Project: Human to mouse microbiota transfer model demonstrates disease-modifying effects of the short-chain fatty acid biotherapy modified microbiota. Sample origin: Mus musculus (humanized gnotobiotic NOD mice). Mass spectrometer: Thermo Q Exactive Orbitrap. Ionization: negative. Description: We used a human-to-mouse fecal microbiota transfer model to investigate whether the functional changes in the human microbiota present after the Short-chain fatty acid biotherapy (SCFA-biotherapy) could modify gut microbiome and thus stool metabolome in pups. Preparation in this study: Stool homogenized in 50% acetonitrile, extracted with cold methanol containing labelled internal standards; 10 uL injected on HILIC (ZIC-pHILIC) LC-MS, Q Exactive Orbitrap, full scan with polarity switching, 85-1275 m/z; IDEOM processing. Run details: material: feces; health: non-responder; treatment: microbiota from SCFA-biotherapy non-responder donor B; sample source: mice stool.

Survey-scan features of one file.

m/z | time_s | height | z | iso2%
275.076 | 874 | 4.3e5 | - | -
392.117 | 874 | 3.3e5 | - | -
431.189 | 874 | 3.3e5 | - | -
471.160 | 874 | 6.9e5 | - | -
225.061 | 874 | 3.9e5 | - | -
226.083 | 874 | 3.0e5 | - | -
201.088 | 874 | 2.8e5 | - | -
89.024 | 875 | 1.9e6 | - | -
425.167 | 875 | 4.3e5 | - | -
162.049 | 875 | 3.8e5 | - | -
340.150 | 875 | 3.5e5 | - | -
146.057 | 875 | 3.5e5 | - | -
164.072 | 876 | 1.1e6 | - | -
417.162 | 876 | 4.8e5 | - | -
368.098 | 876 | 3.6e5 | - | -
193.035 | 877 | 2.5e6 | - | -
285.028 | 877 | 8.9e5 | - | -
166.023 | 877 | 4.1e5 | - | -
210.040 | 877 | 3.7e5 | - | -
205.054 | 877 | 2.8e5 | - | -
314.135 | 878 | 1.5e6 | - | -
259.013 | 878 | 1.3e6 | - | -
247.046 | 878 | 4.3e5 | - | -
88.040 | 879 | 1.2e6 | - | -
163.025 | 879 | 3.7e5 | - | -
271.129 | 880 | 3.7e5 | - | -
309.108 | 880 | 3.2e5 | - | -
227.023 | 880 | 2.8e5 | - | -
446.178 | 881 | 5.5e5 | - | -
204.051 | 882 | 3.0e6 | - | -
200.056 | 882 | 1.5e6 | 1 | -
416.119 | 882 | 5.4e5 | - | -
316.070 | 882 | 4.5e5 | - | -
187.109 | 883 | 2.4e6 | 1 | -
174.077 | 883 | 6.1e5 | - | -
161.056 | 883 | 3.1e5 | - | -
299.041 | 884 | 1.2e6 | - | -
222.992 | 884 | 7.3e5 | - | -
223.109 | 884 | 5.4e5 | - | -
316.134 | 884 | 4.4e5 | - | -
279.018 | 884 | 3.1e5 | - | -
225.007 | 885 | 2.1e6 | - | -
202.083 | 885 | 1.4e6 | - | -
241.036 | 885 | 1.2e6 | - | -
173.057 | 885 | 1.0e6 | - | -
331.126 | 885 | 9.8e5 | - | -
163.061 | 885 | 6.3e5 | - | -
379.136 | 885 | 3.9e5 | - | -
487.167 | 885 | 3.1e5 | - | -
225.099 | 885 | 3.1e5 | - | -
397.146 | 885 | 2.7e5 | - | -
94.980 | 886 | 2.7e6 | - | -
305.106 | 886 | 7.5e5 | - | -
146.068 | 886 | 4.6e5 | - | -
307.067 | 886 | 3.2e5 | - | -
88.040 | 887 | 2.6e6 | - | -
244.082 | 887 | 7.7e5 | - | -
280.092 | 887 | 7.3e5 | - | -
260.089 | 887 | 6.3e5 | - | -
349.161 | 887 | 5.6e5 | - | -
329.086 | 887 | 3.5e5 | - | -
289.056 | 887 | 3.0e5 | - | -
361.138 | 887 | 3.0e5 | - | -
312.120 | 887 | 2.7e5 | - | -
179.567 | 888 | 2.8e5 | - | -
222.044 | 889 | 1.1e6 | - | -
290.070 | 889 | 7.5e5 | - | -
286.060 | 890 | 2.3e6 | - | -
300.049 | 890 | 6.9e5 | - | -
408.151 | 890 | 5.0e5 | - | -
92.047 | 890 | 4.6e5 | - | -
447.173 | 890 | 4.5e5 | - | -
271.057 | 890 | 3.8e5 | - | -
259.082 | 890 | 3.5e5 | - | -
526.101 | 890 | 3.4e5 | - | -
451.158 | 890 | 3.0e5 | - | -
130.051 | 891 | 2.6e6 | - | -
300.084 | 891 | 9.4e5 | - | -
316.115 | 891 | 8.9e5 | - | -
315.082 | 891 | 8.4e5 | - | -
276.072 | 891 | 8.1e5 | - | -
146.036 | 891 | 7.5e5 | - | -
265.083 | 891 | 6.5e5 | - | -
257.125 | 891 | 5.6e5 | - | -
153.055 | 891 | 4.7e5 | - | -
186.026 | 891 | 4.4e5 | - | -
319.066 | 891 | 4.4e5 | - | -
208.020 | 891 | 3.7e5 | - | -
137.024 | 891 | 3.0e5 | - | -
330.098 | 891 | 2.7e5 | - | -
215.056 | 892 | 2.9e6 | 1 | -
102.056 | 892 | 1.8e6 | - | -
335.146 | 892 | 1.0e6 | - | -
185.057 | 892 | 7.9e5 | - | -
325.035 | 892 | 7.5e5 | - | -
146.058 | 892 | 6.9e5 | - | -
415.181 | 892 | 5.5e5 | - | -
348.091 | 892 | 5.1e5 | - | -
146.061 | 892 | 4.7e5 | - | -
418.157 | 892 | 3.0e5 | - | -
152.059 | 893 | 2.3e6 | - | -
234.062 | 893 | 1.5e6 | - | -
326.109 | 893 | 8.9e5 | - | -
297.082 | 893 | 8.4e5 | - | -
241.002 | 893 | 6.5e5 | - | -
150.023 | 894 | 1.6e6 | - | -
232.046 | 894 | 1.2e6 | - | -
245.078 | 894 | 5.0e5 | - | -
147.043 | 894 | 4.9e5 | - | -
346.112 | 894 | 4.2e5 | - | -
228.051 | 894 | 3.9e5 | - | -
487.173 | 894 | 3.9e5 | - | -
368.119 | 894 | 3.6e5 | - | -
306.049 | 894 | 2.6e6 | 1 | -
303.072 | 894 | 1.9e6 | 1 | -
301.054 | 894 | 9.8e5 | - | -
202.003 | 894 | 9.0e5 | - | -
184.001 | 894 | 7.6e5 | - | -
181.014 | 894 | 6.7e5 | - | -
297.145 | 894 | 4.7e5 | - | -
314.099 | 894 | 3.4e5 | - | -
263.040 | 894 | 3.2e5 | - | -
275.108 | 894 | 3.1e5 | - | -
445.157 | 895 | 8.1e5 | - | -
219.051 | 895 | 5.3e5 | - | -
488.162 | 895 | 2.8e5 | - | -
94.980 | 896 | 2.8e6 | - | -
224.067 | 896 | 1.7e6 | - | -
89.024 | 896 | 1.6e6 | - | -
129.039 | 896 | 3.3e5 | - | -
558.063 | 896 | 3.0e5 | - | -
174.025 | 896 | 2.7e5 | - | -
146.065 | 897 | 1.3e6 | - | -
355.150 | 897 | 4.1e5 | - | -
263.060 | 898 | 9.2e5 | - | -
280.105 | 898 | 8.4e5 | - | -
389.167 | 898 | 3.6e5 | - | -
229.035 | 899 | 7.1e5 | - | -
240.076 | 899 | 4.2e5 | - | -
435.114 | 899 | 3.3e5 | - | -
94.981 | 900 | 2.6e6 | - | -
124.040 | 900 | 2.5e6 | - | -
340.125 | 900 | 1.9e6 | - | -
451.193 | 900 | 8.2e5 | - | -
290.087 | 900 | 6.5e5 | - | -
127.051 | 900 | 6.1e5 | - | -
430.229 | 900 | 4.3e5 | - | -
188.068 | 900 | 4.0e5 | - | -
347.157 | 900 | 2.9e5 | - | -
254.033 | 900 | 2.7e5 | - | -
196.061 | 901 | 9.4e5 | - | -
173.093 | 901 | 8.7e5 | - | -
188.104 | 901 | 4.2e5 | - | -
94.030 | 901 | 3.6e5 | - | -
377.131 | 901 | 3.2e5 | - | -
270.073 | 901 | 2.8e5 | - | -
269.089 | 902 | 8.0e5 | - | -
391.172 | 902 | 7.7e5 | 1 | -
227.039 | 902 | 4.4e5 | - | -
223.028 | 903 | 1.3e6 | - | -
216.051 | 903 | 1.3e6 | - | -
283.105 | 903 | 5.6e5 | - | -
464.214 | 903 | 3.3e5 | - | -
430.193 | 903 | 3.0e5 | - | -
287.125 | 903 | 2.9e5 | - | -
113.024 | 904 | 2.2e6 | - | -
199.025 | 904 | 1.9e6 | - | -
152.072 | 904 | 9.6e5 | - | -
242.055 | 904 | 9.5e5 | - | -
144.078 | 904 | 8.0e5 | - | -
167.044 | 904 | 7.9e5 | - | -
306.120 | 904 | 7.7e5 | - | -
293.123 | 904 | 3.9e5 | - | -
256.094 | 904 | 3.4e5 | - | -
269.114 | 904 | 3.2e5 | - | -
87.045 | 904 | 2.8e5 | - | -
240.071 | 904 | 2.8e5 | - | -
301.078 | 904 | 7.2e5 | - | -
313.114 | 904 | 6.7e5 | - | -
248.023 | 904 | 3.2e5 | - | -
89.024 | 905 | 2.3e6 | - | -
101.024 | 905 | 1.9e6 | - | -
175.025 | 905 | 1.4e6 | - | -
346.126 | 905 | 7.8e5 | - | -
141.017 | 905 | 7.0e5 | - | -
359.120 | 905 | 5.5e5 | - | -
325.126 | 905 | 4.3e5 | - | -
119.035 | 906 | 1.4e6 | - | -
360.065 | 906 | 7.1e5 | - | -
126.056 | 906 | 5.5e5 | - | -
87.008 | 906 | 5.0e5 | - | -
218.039 | 906 | 5.0e5 | - | -
277.104 | 906 | 4.5e5 | - | -
274.056 | 906 | 4.3e5 | - | -
474.182 | 906 | 3.0e5 | - | -
162.041 | 906 | 3.0e5 | - | -
286.105 | 907 | 3.5e5 | - | -
160.061 | 908 | 1.4e6 | - | -
143.035 | 908 | 1.3e6 | - | -
291.119 | 908 | 6.5e5 | - | -
